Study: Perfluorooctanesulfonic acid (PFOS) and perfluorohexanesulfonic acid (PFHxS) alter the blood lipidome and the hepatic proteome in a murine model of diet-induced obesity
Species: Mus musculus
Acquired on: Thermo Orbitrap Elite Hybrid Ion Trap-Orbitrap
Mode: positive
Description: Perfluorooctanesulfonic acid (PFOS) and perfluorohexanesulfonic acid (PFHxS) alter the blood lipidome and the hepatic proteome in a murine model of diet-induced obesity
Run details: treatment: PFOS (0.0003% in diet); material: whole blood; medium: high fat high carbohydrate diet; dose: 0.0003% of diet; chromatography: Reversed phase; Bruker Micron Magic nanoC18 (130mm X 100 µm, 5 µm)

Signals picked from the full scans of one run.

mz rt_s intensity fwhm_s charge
355.342 2648 1.5e3 28 -
420.030 2648 1.5e3 30 -
354.795 2648 1.4e3 28 -
355.558 2648 1.4e3 88 -
421.992 2648 1.3e3 69 -
1081.260 2648 1.3e3 131 -
567.572 2648 1.3e3 47 -
567.050 2648 1.2e3 66 -
525.375 2648 1.1e3 51 -
428.579 2648 1.0e3 43 -
497.165 2648 1.0e3 21 -
647.182 2648 9.5e2 45 -
355.671 2648 9.1e2 36 -
639.141 2648 8.9e2 28 -
354.626 2654 1.8e3 30 -
419.038 2654 1.6e3 61 -
429.550 2654 8.6e2 29 -
397.274 2655 2.5e3 29 -
1001.285 2655 1.7e3 42 -
355.352 2655 1.2e3 22 -
428.497 2655 1.1e3 27 -
428.505 2655 1.1e3 34 -
355.412 2655 1.0e3 35 -
457.350 2655 9.2e2 16 -
428.604 2655 8.5e2 24 -
355.705 2655 8.2e2 45 -
355.362 2660 1.1e3 64 -
429.596 2660 9.2e2 17 -
428.689 2660 8.9e2 19 -
429.506 2660 8.3e2 24 -
363.250 2664 4.7e3 12 -
354.194 2664 3.3e3 40 -
355.498 2664 1.5e3 39 -
354.720 2664 1.4e3 83 -
429.702 2664 1.2e3 35 -
355.374 2664 1.2e3 31 -
429.458 2664 1.0e3 69 -
427.922 2667 2.9e3 19 -
354.741 2667 2.3e3 26 -
385.177 2667 2.1e3 61 -
